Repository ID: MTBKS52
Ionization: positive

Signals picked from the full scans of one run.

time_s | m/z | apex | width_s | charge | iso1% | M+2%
715 | 112.964 | 8.1e0 | 5 | - | - | -
715 | 153.952 | 5.9e0 | 5 | - | - | -
716 | 141.960 | 5.2e1 | 5 | - | - | -
716 | 130.006 | 1.3e1 | 6 | - | - | -
716 | 117.959 | 1.2e1 | 4 | - | - | -
717 | 158.965 | 5.3e1 | 4 | - | - | -
717 | 114.967 | 7.1e0 | 6 | - | - | -
718 | 128.952 | 2.5e1 | 15 | - | - | -
718 | 145.955 | 1.5e1 | 5 | - | - | -
718 | 125.967 | 1.1e1 | 10 | - | - | -
719 | 184.987 | 3.4e1 | 8 | - | - | -
719 | 100.011 | 1.4e1 | 10 | - | - | -
719 | 101.070 | 1.3e1 | 11 | - | - | -
719 | 555.414 | 1.0e1 | 6 | - | - | -
719 | 616.461 | 2.9e1 | 5 | - | - | -
719 | 572.425 | 2.7e1 | 6 | 1 | 37 | -
719 | 158.002 | 2.3e1 | 3 | - | - | -
720 | 111.520 | 3.8e1 | 45 | - | - | -
720 | 349.283 | 8.1e0 | 4 | - | - | -
720 | 261.215 | 8.1e0 | 4 | - | - | -
720 | 599.441 | 6.1e0 | 3 | - | - | -
721 | 542.421 | 1.1e1 | 5 | - | - | -
721 | 469.378 | 1.1e1 | 2 | - | - | -
721 | 114.013 | 7.1e0 | 5 | - | - | -
722 | 140.957 | 1.2e1 | 6 | - | - | -
723 | 529.392 | 1.3e1 | 5 | - | - | -
723 | 141.958 | 3.5e1 | 3 | - | - | -
724 | 411.351 | 1.9e1 | 4 | - | - | -
724 | 154.988 | 1.4e1 | 6 | - | - | -
724 | 158.962 | 5.4e1 | 14 | - | - | -
724 | 186.959 | 3.8e1 | 10 | - | - | -
724 | 489.335 | 3.2e1 | 5 | - | - | -
725 | 139.989 | 4.4e1 | 24 | - | - | -
725 | 498.399 | 2.7e1 | 6 | - | - | -
725 | 111.981 | 1.1e1 | 8 | - | - | -
725 | 101.011 | 7.9e0 | 20 | - | - | -
725 | 410.345 | 5.3e1 | 8 | - | - | -
725 | 336.296 | 4.8e1 | 6 | - | - | -
725 | 291.253 | 3.0e1 | 8 | - | - | -
725 | 358.260 | 2.0e1 | 7 | - | - | -
725 | 111.964 | 7.0e0 | 4 | - | - | -
726 | 396.332 | 5.2e1 | 5 | - | - | -
726 | 424.358 | 5.4e1 | 5 | 1 | 43 | -
726 | 313.235 | 4.0e1 | 5 | - | - | -
726 | 182.971 | 3.2e1 | 4 | - | - | -
726 | 156.989 | 1.4e1 | 6 | - | - | -
726 | 154.994 | 1.3e1 | 5 | - | - | -
726 | 438.373 | 9.7e0 | 6 | - | - | -
726 | 169.976 | 6.1e0 | 3 | - | - | -
727 | 223.989 | 1.5e1 | 5 | - | - | -
727 | 113.015 | 2.4e1 | 12 | - | - | -
728 | 139.991 | 4.5e1 | 5 | - | - | -
728 | 394.346 | 1.6e1 | 8 | - | - | -
728 | 352.301 | 1.2e1 | 8 | - | - | -
728 | 101.505 | 9.1e0 | 4 | - | - | -
729 | 415.304 | 1.9e1 | 5 | - | - | -
729 | 130.010 | 1.5e1 | 5 | - | - | -
729 | 186.966 | 3.1e1 | 5 | - | - | -
730 | 112.953 | 8.1e0 | 7 | - | - | -
730 | 130.969 | 1.5e1 | 3 | - | - | -
731 | 184.986 | 3.5e1 | 6 | - | - | -
731 | 262.140 | 1.8e1 | 6 | - | - | -
731 | 680.406 | 7.1e0 | 9 | - | - | -
732 | 579.290 | 3.0e1 | 6 | 1 | 43 | -
732 | 142.994 | 1.0e1 | 4 | - | - | -
732 | 484.365 | 1.3e1 | 4 | - | - | -
733 | 158.002 | 2.2e1 | 11 | - | - | -
733 | 100.010 | 1.5e1 | 6 | - | - | -
733 | 101.070 | 1.4e1 | 5 | - | - | -
733 | 140.997 | 2.4e1 | 10 | - | - | -
734 | 679.416 | 1.7e1 | 8 | - | - | -
734 | 597.281 | 1.2e1 | 4 | - | - | -
734 | 158.965 | 5.0e1 | 3 | - | - | -
734 | 337.274 | 1.7e1 | 6 | - | - | -
735 | 112.519 | 2.4e1 | 7 | - | - | -
736 | 125.963 | 8.1e0 | 5 | - | - | -
736 | 169.975 | 7.3e0 | 6 | - | - | -
736 | 523.350 | 3.2e1 | 7 | - | - | -
736 | 445.332 | 7.1e0 | 3 | - | - | -
737 | 141.002 | 1.7e1 | 6 | - | - | -
737 | 355.282 | 6.1e0 | 5 | - | - | -
737 | 223.991 | 1.2e1 | 4 | - | - | -
737 | 149.990 | 1.1e1 | 5 | - | - | -
738 | 130.008 | 1.1e1 | 5 | - | - | -
738 | 101.068 | 1.0e1 | 5 | - | - | -
738 | 507.416 | 9.1e0 | 5 | - | - | -
738 | 141.960 | 4.7e1 | 8 | - | - | -
738 | 117.959 | 1.4e1 | 10 | - | - | -
739 | 182.966 | 2.8e1 | 10 | - | - | -
739 | 336.304 | 9.3e0 | 5 | - | - | -
740 | 130.967 | 1.4e1 | 7 | - | - | -
741 | 143.961 | 3.4e1 | 23 | - | - | -
742 | 113.965 | 4.1e1 | 19 | - | - | -
743 | 184.987 | 3.8e1 | 11 | - | - | -
743 | 101.070 | 1.6e1 | 6 | - | - | -
744 | 195.988 | 7.1e0 | 5 | - | - | -
744 | 183.965 | 6.1e0 | 4 | - | - | -
744 | 241.888 | 1.6e1 | 4 | - | - | -
744 | 142.983 | 1.1e1 | 5 | - | - | -
744 | 556.432 | 6.8e0 | 6 | - | - | -
